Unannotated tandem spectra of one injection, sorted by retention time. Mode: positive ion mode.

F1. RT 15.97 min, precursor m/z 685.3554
No.	Peak m/z	intensity %
1	207.027	37
2	221.086	25
3	266.991	42
4	341.022	100
5	342.008	82
6	342.028	35
7	356.081	25
8	429.065	27
9	429.094	46
10	430.099	68

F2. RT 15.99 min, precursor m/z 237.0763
No.	Peak m/z	intensity %
1	55.936	29
2	77.041	10
3	84.962	16
4	115.056	19
5	132.906	38
6	133.911	21
7	135.009	14
8	165.896	36
9	195.912	23
10	222.054	100

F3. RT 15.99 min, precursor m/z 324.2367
No.	Peak m/z	intensity %
1	57.033	42
2	57.078	12
3	99.081	11
4	149.022	100
5	157.116	5
6	279.097	13
7	288.184	6

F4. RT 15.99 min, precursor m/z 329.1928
No.	Peak m/z	intensity %
1	80.971	29
2	98.983	100
3	142.122	23
4	174.985	25
5	178.124	46
6	226.130	13
7	287.157	43
8	311.214	23

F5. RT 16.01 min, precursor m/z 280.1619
No.	Peak m/z	intensity %
1	51.031	9
2	65.043	16
3	94.037	21
4	149.023	100
5	150.025	92
6	201.046	15
7	202.056	30
8	221.101	10
9	262.141	22
10	263.138	32

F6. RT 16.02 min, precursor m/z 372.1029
No.	Peak m/z	intensity %
1	73.048	29
2	185.089	17
3	206.011	10
4	223.932	9
5	250.970	16
6	251.966	46
7	267.001	18
8	267.162	11
9	267.998	100
10	356.060	28

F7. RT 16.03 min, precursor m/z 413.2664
No.	Peak m/z	intensity %
1	301.130	12
2	307.132	3
3	413.261	100

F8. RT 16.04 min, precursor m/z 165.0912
No.	Peak m/z	intensity %
1	57.033	7
2	68.998	7
3	69.038	11
4	77.041	4
5	82.945	5
6	83.052	10
7	107.051	5
8	111.049	12
9	150.066	44
10	165.090	100

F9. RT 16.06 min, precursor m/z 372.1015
No.	Peak m/z	intensity %
1	73.048	46
2	249.985	22
3	250.967	25
4	251.968	80
5	266.027	23
6	267.005	52
7	267.980	19
8	267.996	100
9	355.096	23
10	356.069	44

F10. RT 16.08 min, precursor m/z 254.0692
No.	Peak m/z	intensity %
1	54.986	6
2	55.961	15
3	56.968	4
4	84.960	10
5	94.071	8
6	97.031	8
7	98.975	100
8	110.973	11
9	153.023	49
10	236.038	16

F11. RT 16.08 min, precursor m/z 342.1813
No.	Peak m/z	intensity %
1	125.069	21
2	128.052	29
3	144.077	20
4	144.082	22
5	144.090	22
6	154.061	13
7	154.069	42
8	171.088	13
9	183.089	100
10	199.103	14

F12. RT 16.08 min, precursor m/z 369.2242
No.	Peak m/z	intensity %
1	144.106	5
2	193.008	6
3	203.084	12
4	238.990	6
5	369.228	100

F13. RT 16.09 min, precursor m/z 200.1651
No.	Peak m/z	intensity %
1	55.938	96
2	56.968	17
3	71.930	95
4	72.939	100
5	84.082	20
6	122.951	74
7	126.089	50
8	182.061	30
9	182.095	30
10	182.122	30

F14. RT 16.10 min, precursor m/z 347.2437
No.	Peak m/z	intensity %
1	69.073	23
2	77.035	19
3	79.059	10
4	95.087	11
5	117.068	12
6	125.094	12
7	137.062	19
8	157.054	21
9	159.119	31
10	275.204	100

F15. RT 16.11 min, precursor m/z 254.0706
No.	Peak m/z	intensity %
1	54.988	8
2	71.950	18
3	98.976	100
4	109.033	6
5	110.977	6
6	138.056	25
7	153.019	46
8	164.071	14
9	171.031	21
10	218.071	47

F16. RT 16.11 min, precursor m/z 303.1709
No.	Peak m/z	intensity %
1	84.959	4
2	98.974	7
3	129.070	12
4	185.093	12
5	218.105	3
6	218.124	13
7	257.127	29
8	275.144	22
9	286.174	19
10	303.168	100

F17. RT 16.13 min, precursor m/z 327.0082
No.	Peak m/z	intensity %
1	80.974	19
2	98.986	100
3	152.063	29
4	153.069	11
5	168.054	32
6	215.021	22
7	215.034	16
8	227.082	15
9	228.086	16
10	229.097	13

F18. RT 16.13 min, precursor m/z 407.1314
No.	Peak m/z	intensity %
1	251.872	2
2	407.131	100

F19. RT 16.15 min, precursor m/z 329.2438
No.	Peak m/z	intensity %
1	55.058	18
2	80.974	17
3	98.985	61
4	124.112	11
5	142.123	100
6	174.996	10
7	200.069	15
8	212.149	11
9	217.096	13
10	329.246	10

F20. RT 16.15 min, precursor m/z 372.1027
No.	Peak m/z	intensity %
1	73.048	39
2	249.984	19
3	250.962	19
4	250.974	24
5	251.965	76
6	266.985	20
7	267.006	49
8	268.000	100
9	355.093	17
10	356.067	68

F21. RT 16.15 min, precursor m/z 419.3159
No.	Peak m/z	intensity %
1	57.077	11
2	71.085	35
3	128.054	16
4	149.025	100
5	175.079	9

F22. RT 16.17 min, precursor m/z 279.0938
No.	Peak m/z	intensity %
1	121.028	8
2	149.024	100
3	201.048	11
4	279.094	13

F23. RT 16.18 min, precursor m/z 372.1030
No.	Peak m/z	intensity %
1	73.049	28
2	249.990	26
3	250.963	24
4	251.966	48
5	267.002	39
6	267.996	100
7	281.049	22
8	327.087	14
9	356.058	18
10	356.083	21

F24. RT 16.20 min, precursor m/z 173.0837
No.	Peak m/z	intensity %
1	55.934	12
2	71.060	33
3	88.017	28
4	90.903	100
5	90.914	16
6	90.979	19
7	103.030	30
8	131.929	51
9	145.075	16
10	173.084	30

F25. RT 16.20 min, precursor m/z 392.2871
No.	Peak m/z	intensity %
1	121.030	8
2	149.023	100
3	150.026	45
4	359.061	13

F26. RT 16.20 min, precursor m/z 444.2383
No.	Peak m/z	intensity %
1	223.098	16
2	225.070	14
3	239.098	8
4	240.099	8
5	256.133	18
6	328.141	7
7	338.210	16
8	382.201	26
9	400.221	25
10	444.239	100

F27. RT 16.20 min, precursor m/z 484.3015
No.	Peak m/z	intensity %
1	110.069	10
2	110.077	3
3	484.295	100

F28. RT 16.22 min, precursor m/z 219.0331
No.	Peak m/z	intensity %
1	54.990	4
2	55.936	16
3	71.956	5
4	98.978	100
5	114.945	6
6	200.120	15
7	201.126	50
8	201.134	15
9	203.140	31

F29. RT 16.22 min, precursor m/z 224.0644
No.	Peak m/z	intensity %
1	96.936	4
2	133.008	5
3	137.960	6
4	161.959	5
5	162.965	12
6	165.987	7
7	191.003	17
8	192.002	57
9	207.025	7
10	208.034	100

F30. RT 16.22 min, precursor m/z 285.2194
No.	Peak m/z	intensity %
1	69.072	8
2	70.068	28
3	77.042	8
4	81.065	34
5	98.976	5
6	116.067	31
7	172.135	100
8	285.220	36

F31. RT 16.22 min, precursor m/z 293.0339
No.	Peak m/z	intensity %
1	54.989	9
2	71.954	8
3	84.962	6
4	91.056	33
5	98.975	91
6	101.064	19
7	103.057	5
8	144.983	12
9	219.033	100

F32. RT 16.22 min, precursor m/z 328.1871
No.	Peak m/z	intensity %
1	69.071	8
2	86.098	16
3	157.097	15
4	169.070	9
5	169.094	40
6	177.116	9
7	211.144	100
8	239.134	11
9	282.166	12
10	310.130	17

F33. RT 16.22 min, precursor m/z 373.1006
No.	Peak m/z	intensity %
1	73.049	25
2	75.048	9
3	86.097	8
4	250.970	20
5	251.969	8
6	252.972	55
7	267.000	46
8	268.996	100
9	283.050	32
10	357.064	33

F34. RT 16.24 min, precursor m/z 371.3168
No.	Peak m/z	intensity %
1	73.048	27
2	178.967	6
3	205.013	8
4	222.938	8
5	248.989	23
6	250.968	50
7	265.020	10
8	266.998	100
9	281.051	15
10	355.069	33

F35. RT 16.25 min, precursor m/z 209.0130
No.	Peak m/z	intensity %
1	67.053	15
2	79.058	8
3	103.056	19
4	132.907	26
5	149.067	22
6	149.904	11
7	165.092	100
8	177.907	12

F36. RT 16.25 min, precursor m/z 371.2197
No.	Peak m/z	intensity %
1	73.049	30
2	129.055	5
3	147.064	6
4	207.030	8
5	248.988	18
6	250.970	41
7	265.021	16
8	266.999	100
9	281.050	23
10	355.070	37

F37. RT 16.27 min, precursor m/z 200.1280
No.	Peak m/z	intensity %
1	55.935	64
2	56.943	8
3	70.064	9
4	71.929	22
5	72.938	100
6	77.041	48
7	84.047	26
8	122.948	26
9	182.117	7
10	200.125	37

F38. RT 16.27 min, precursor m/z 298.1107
No.	Peak m/z	intensity %
1	56.049	12
2	73.050	9
3	104.049	17
4	192.005	31
5	208.032	24
6	249.978	13
7	249.989	40
8	266.021	79
9	282.045	100
10	282.069	19

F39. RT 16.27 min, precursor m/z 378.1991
No.	Peak m/z	intensity %
1	72.084	20
2	221.084	100
3	247.094	50
4	265.117	77
5	360.191	45

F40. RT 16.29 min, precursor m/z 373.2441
No.	Peak m/z	intensity %
1	73.048	21
2	86.094	20
3	197.129	34
4	250.975	22
5	252.964	33
6	267.007	20
7	267.995	17
8	268.996	100
9	283.053	14
10	357.076	46

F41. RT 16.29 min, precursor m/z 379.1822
No.	Peak m/z	intensity %
1	158.085	12
2	176.073	6
3	177.061	12
4	220.097	20
5	221.088	27
6	222.093	39
7	230.837	28
8	248.942	44
9	333.035	34
10	379.184	100

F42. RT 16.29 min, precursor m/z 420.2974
No.	Peak m/z	intensity %
1	85.103	10
2	135.106	13
3	149.020	14
4	150.024	24
5	208.059	12
6	252.138	22
7	366.268	100
8	384.283	22
9	402.073	11
10	402.170	11

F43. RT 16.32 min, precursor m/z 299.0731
No.	Peak m/z	intensity %
1	137.971	15
2	191.073	29
3	248.982	54
4	250.992	61
5	253.109	14
6	267.013	90
7	268.996	21
8	281.046	21
9	283.051	100
10	299.074	51

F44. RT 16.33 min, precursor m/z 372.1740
No.	Peak m/z	intensity %
1	73.048	25
2	74.052	14
3	208.036	18
4	223.939	12
5	249.995	13
6	250.968	11
7	251.965	42
8	266.993	42
9	267.998	100
10	356.064	35

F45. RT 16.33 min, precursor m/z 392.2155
No.	Peak m/z	intensity %
1	149.023	100
2	150.028	34
3	346.215	6
4	392.219	14

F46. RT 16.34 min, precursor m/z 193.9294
No.	Peak m/z	intensity %
1	58.067	19
2	72.940	11
3	77.039	62
4	79.052	18
5	89.042	6
6	90.052	6
7	107.049	100
8	134.891	23
9	135.042	97

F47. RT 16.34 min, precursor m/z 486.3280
No.	Peak m/z	intensity %
1	57.038	16
2	89.065	79
3	143.106	100

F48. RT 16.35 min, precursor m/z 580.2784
No.	Peak m/z	intensity %
1	86.095	17
2	120.080	100
3	233.166	47
4	293.099	16
5	320.126	22
6	421.174	10
7	449.180	26
8	467.190	27
9	467.207	47

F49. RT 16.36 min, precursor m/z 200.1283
No.	Peak m/z	intensity %
1	55.937	100
2	71.929	36
3	72.938	93
4	77.038	19
5	84.043	94
6	122.946	47
7	126.084	16
8	130.048	40
9	182.111	10
10	200.124	20

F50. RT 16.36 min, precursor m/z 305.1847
No.	Peak m/z	intensity %
1	110.977	25
2	120.081	69
3	127.870	9
4	143.858	28
5	158.117	55
6	197.110	11
7	249.116	100
8	259.137	51
9	275.114	13

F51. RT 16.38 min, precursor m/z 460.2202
No.	Peak m/z	intensity %
1	70.063	10
2	209.084	53
3	267.149	100
4	460.214	26

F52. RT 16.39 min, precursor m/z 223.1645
No.	Peak m/z	intensity %
1	115.003	5
2	133.016	5
3	160.955	10
4	162.969	8
5	164.984	12
6	175.976	9
7	189.020	9
8	191.000	100
9	207.033	83
10	209.011	7

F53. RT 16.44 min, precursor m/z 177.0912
No.	Peak m/z	intensity %
1	55.935	38
2	56.945	7
3	56.972	14
4	60.988	15
5	71.930	16
6	71.953	8
7	72.937	100
8	77.039	4
9	84.957	7
10	128.944	16

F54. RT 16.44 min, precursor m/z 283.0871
No.	Peak m/z	intensity %
1	55.936	11
2	72.938	13
3	77.036	27
4	168.081	100
5	172.865	100
6	200.871	22
7	207.039	88
8	209.130	89
9	211.079	45
10	223.134	69

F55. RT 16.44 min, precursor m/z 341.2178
No.	Peak m/z	intensity %
1	152.060	50
2	157.107	26
3	165.073	27
4	175.074	29
5	221.082	100
6	228.094	23
7	229.045	42
8	263.132	27
9	265.065	41
10	281.131	28

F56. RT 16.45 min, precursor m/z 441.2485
No.	Peak m/z	intensity %
1	144.079	13
2	170.098	100
3	182.091	26
4	199.124	61
5	315.152	15
6	324.166	39
7	397.183	11
8	406.189	11
9	424.195	51

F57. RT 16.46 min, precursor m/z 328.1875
No.	Peak m/z	intensity %
1	143.079	100
2	153.066	34
3	154.067	15
4	169.072	15
5	182.023	11
6	191.070	11
7	211.141	79
8	211.155	11
9	241.083	6

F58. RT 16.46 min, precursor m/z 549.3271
No.	Peak m/z	intensity %
1	142.121	80
2	148.065	10
3	241.188	91
4	269.181	100
5	269.202	7
6	549.334	20

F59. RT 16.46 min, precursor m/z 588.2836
No.	Peak m/z	intensity %
1	181.074	10
2	183.096	4
3	209.069	100
4	262.151	10
5	280.144	66
6	308.127	25
7	308.144	16
8	407.211	28
9	425.225	13

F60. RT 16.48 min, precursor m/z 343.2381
No.	Peak m/z	intensity %
1	101.020	6
2	101.032	12
3	119.056	10
4	128.062	10
5	138.127	10
6	143.088	11
7	200.106	100
8	256.161	5

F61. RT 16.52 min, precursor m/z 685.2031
No.	Peak m/z	intensity %
1	73.052	4
2	207.034	3
3	221.089	3
4	281.057	17
5	341.008	40
6	342.011	34
7	401.988	8
8	429.090	39
9	430.081	26
10	685.211	100

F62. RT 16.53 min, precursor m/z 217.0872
No.	Peak m/z	intensity %
1	55.057	100
2	55.936	64
3	65.041	30
4	83.051	61
5	91.057	12
6	111.049	65
7	113.064	26
8	155.076	76

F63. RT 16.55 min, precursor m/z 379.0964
No.	Peak m/z	intensity %
1	120.080	5
2	150.981	28
3	204.961	13
4	242.032	26
5	242.046	7
6	333.062	16
7	333.097	100
8	337.765	6

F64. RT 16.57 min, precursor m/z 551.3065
No.	Peak m/z	intensity %
1	144.104	80
2	171.145	15
3	243.167	37
4	271.162	100
5	281.147	4
6	281.160	13
7	295.108	4

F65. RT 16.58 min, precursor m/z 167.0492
No.	Peak m/z	intensity %
1	71.951	6
2	78.043	6
3	79.059	6
4	84.960	100
5	120.081	11

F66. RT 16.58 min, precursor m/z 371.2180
No.	Peak m/z	intensity %
1	73.048	28
2	129.057	9
3	178.963	6
4	248.989	12
5	250.969	29
6	265.019	6
7	266.999	100
8	268.985	6
9	281.048	14
10	355.071	39

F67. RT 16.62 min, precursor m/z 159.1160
No.	Peak m/z	intensity %
1	55.937	54
2	56.945	8
3	71.931	27
4	72.938	100
5	89.938	7
6	113.964	6
7	117.934	11

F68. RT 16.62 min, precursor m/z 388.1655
No.	Peak m/z	intensity %
1	73.047	37
2	208.110	15
3	248.990	23
4	250.964	60
5	265.020	18
6	266.998	94
7	281.051	28
8	355.066	100
9	371.094	17
10	388.166	62

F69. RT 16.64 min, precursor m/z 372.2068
No.	Peak m/z	intensity %
1	73.049	40
2	249.982	27
3	250.963	22
4	251.970	43
5	266.019	17
6	266.989	20
7	267.004	53
8	268.001	100
9	282.057	22
10	356.066	58

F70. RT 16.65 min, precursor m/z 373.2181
No.	Peak m/z	intensity %
1	73.048	28
2	224.949	12
3	252.958	10
4	252.969	21
5	266.998	17
6	267.013	23
7	268.996	100
8	283.038	14
9	345.180	11
10	357.066	42

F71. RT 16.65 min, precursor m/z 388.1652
No.	Peak m/z	intensity %
1	73.049	16
2	129.056	20
3	250.964	32
4	262.130	24
5	263.150	14
6	266.999	88
7	281.050	34
8	290.169	20
9	355.069	100
10	371.097	17

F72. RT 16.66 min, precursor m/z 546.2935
No.	Peak m/z	intensity %
1	72.083	15
2	120.081	60
3	120.085	30
4	174.129	12
5	219.157	27
6	226.119	55
7	247.145	100
8	355.181	51
9	373.170	18
10	447.226	19

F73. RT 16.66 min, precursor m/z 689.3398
No.	Peak m/z	intensity %
1	309.162	45
2	325.153	29
3	337.151	47
4	345.174	47
5	605.295	74
6	605.318	35
7	635.317	100
8	653.337	73
9	671.325	62
10	689.334	25

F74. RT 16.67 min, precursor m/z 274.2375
No.	Peak m/z	intensity %
1	55.057	24
2	72.082	100
3	118.085	41
4	173.049	6
5	201.049	18

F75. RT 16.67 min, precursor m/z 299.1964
No.	Peak m/z	intensity %
1	70.068	44
2	86.097	32
3	144.102	100
4	185.116	14
5	205.007	22
6	209.036	31
7	250.990	58
8	267.010	22
9	283.043	43
10	283.062	18

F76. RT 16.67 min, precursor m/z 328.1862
No.	Peak m/z	intensity %
1	72.940	7
2	86.098	10
3	98.980	7
4	141.100	8
5	143.080	57
6	152.064	5
7	157.096	25
8	183.145	16
9	211.142	100
10	239.137	9

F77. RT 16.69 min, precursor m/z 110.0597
No.	Peak m/z	intensity %
1	53.041	5
2	55.937	100
3	56.969	30
4	67.046	11
5	67.052	8
6	67.934	6
7	72.940	23
8	77.041	12
9	81.938	82

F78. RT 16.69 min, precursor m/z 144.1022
No.	Peak m/z	intensity %
1	51.022	14
2	55.023	19
3	57.940	68
4	58.942	15
5	67.936	16
6	70.068	40
7	71.957	27
8	84.959	100
9	98.966	51
10	116.049	14

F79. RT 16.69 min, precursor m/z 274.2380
No.	Peak m/z	intensity %
1	55.057	20
2	72.082	100
3	118.085	28
4	201.047	9

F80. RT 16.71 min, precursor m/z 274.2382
No.	Peak m/z	intensity %
1	55.057	21
2	72.083	100
3	118.087	26

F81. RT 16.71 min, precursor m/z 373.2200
No.	Peak m/z	intensity %
1	73.048	33
2	75.045	16
3	197.127	14
4	224.933	20
5	252.959	23
6	252.971	31
7	266.998	29
8	268.002	22
9	268.998	100
10	357.067	49

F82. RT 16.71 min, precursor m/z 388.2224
No.	Peak m/z	intensity %
1	73.049	15
2	129.052	10
3	213.144	12
4	248.987	10
5	250.973	26
6	265.017	16
7	266.997	100
8	281.052	27
9	355.074	81
10	388.225	11

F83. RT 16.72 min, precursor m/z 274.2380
No.	Peak m/z	intensity %
1	55.057	21
2	72.083	100
3	118.086	29
4	201.042	4

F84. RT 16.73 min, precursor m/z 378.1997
No.	Peak m/z	intensity %
1	57.045	1
2	265.114	6
3	378.197	100

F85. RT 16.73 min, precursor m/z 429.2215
No.	Peak m/z	intensity %
1	84.082	11
2	150.088	10
3	154.082	10
4	162.089	11
5	188.103	23
6	234.189	10
7	254.083	10
8	383.166	8
9	383.197	84
10	429.216	100

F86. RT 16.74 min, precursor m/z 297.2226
No.	Peak m/z	intensity %
1	132.898	5
2	164.982	5
3	179.008	8
4	190.999	20
5	192.983	4
6	205.021	10
7	207.024	13
8	248.988	48
9	265.021	40
10	281.049	100

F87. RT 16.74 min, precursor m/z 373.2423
No.	Peak m/z	intensity %
1	73.047	23
2	86.097	20
3	197.131	16
4	250.964	20
5	250.981	32
6	251.972	21
7	252.966	48
8	267.003	30
9	268.995	100
10	357.068	52

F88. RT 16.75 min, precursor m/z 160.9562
No.	Peak m/z	intensity %
1	55.936	53
2	57.932	15
3	59.929	15
4	70.061	16
5	72.940	59
6	74.933	100
7	77.042	26
8	84.964	12
9	115.065	21
10	115.964	21

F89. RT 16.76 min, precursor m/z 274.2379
No.	Peak m/z	intensity %
1	55.058	19
2	72.083	100
3	118.087	35
4	201.047	21

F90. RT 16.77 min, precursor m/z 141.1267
No.	Peak m/z	intensity %
1	51.944	32
2	55.057	13
3	55.937	50
4	55.943	22
5	56.945	83
6	56.969	18
7	67.937	100
8	72.937	66
9	81.946	13
10	83.931	39

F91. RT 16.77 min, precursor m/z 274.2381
No.	Peak m/z	intensity %
1	55.057	23
2	72.082	100
3	118.088	34
4	201.046	41

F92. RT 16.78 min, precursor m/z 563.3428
No.	Peak m/z	intensity %
1	156.137	75
2	255.207	24
3	283.203	34
4	382.261	12
5	382.284	4
6	503.254	3
7	545.258	11
8	563.338	100

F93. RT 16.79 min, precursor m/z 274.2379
No.	Peak m/z	intensity %
1	55.058	18
2	72.082	95
3	77.038	9
4	118.085	21
5	128.065	4
6	173.049	8
7	201.045	100

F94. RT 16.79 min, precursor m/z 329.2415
No.	Peak m/z	intensity %
1	55.020	20
2	80.980	6
3	98.985	100
4	142.122	75
5	174.991	12
6	184.115	17

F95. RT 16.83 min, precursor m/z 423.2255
No.	Peak m/z	intensity %
1	120.085	23
2	146.061	25
3	162.088	13
4	162.096	100
5	335.192	38
6	379.201	41
7	379.215	20

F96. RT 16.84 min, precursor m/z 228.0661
No.	Peak m/z	intensity %
1	56.968	8
2	77.042	13
3	98.995	7
4	144.088	13
5	145.927	18
6	154.056	14
7	154.069	23
8	172.072	15
9	210.057	21
10	228.069	100

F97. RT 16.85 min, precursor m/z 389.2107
No.	Peak m/z	intensity %
1	73.049	36
2	180.134	57
3	180.145	34
4	250.957	31
5	266.994	77
6	267.998	90
7	326.160	56
8	356.066	100
9	356.081	29
10	372.102	33

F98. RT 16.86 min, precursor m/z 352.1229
No.	Peak m/z	intensity %
1	74.100	5
2	91.057	6
3	149.024	30
4	182.087	33
5	193.096	17
6	226.126	100
7	282.158	71

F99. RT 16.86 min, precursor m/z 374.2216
No.	Peak m/z	intensity %
1	73.048	54
2	87.046	26
3	98.988	28
4	184.114	80
5	196.114	50
6	213.135	31
7	251.984	83
8	253.954	57
9	269.999	100
10	358.065	37

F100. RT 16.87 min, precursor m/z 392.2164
No.	Peak m/z	intensity %
1	71.087	5
2	72.088	13
3	121.032	6
4	149.022	100
5	150.026	56
6	167.030	20
7	178.085	8
8	194.113	5
9	392.218	45

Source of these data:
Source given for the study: vinegar
Mass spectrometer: Agilent 5977B,  TripleTOF5600
Material: commercial vinegar
Data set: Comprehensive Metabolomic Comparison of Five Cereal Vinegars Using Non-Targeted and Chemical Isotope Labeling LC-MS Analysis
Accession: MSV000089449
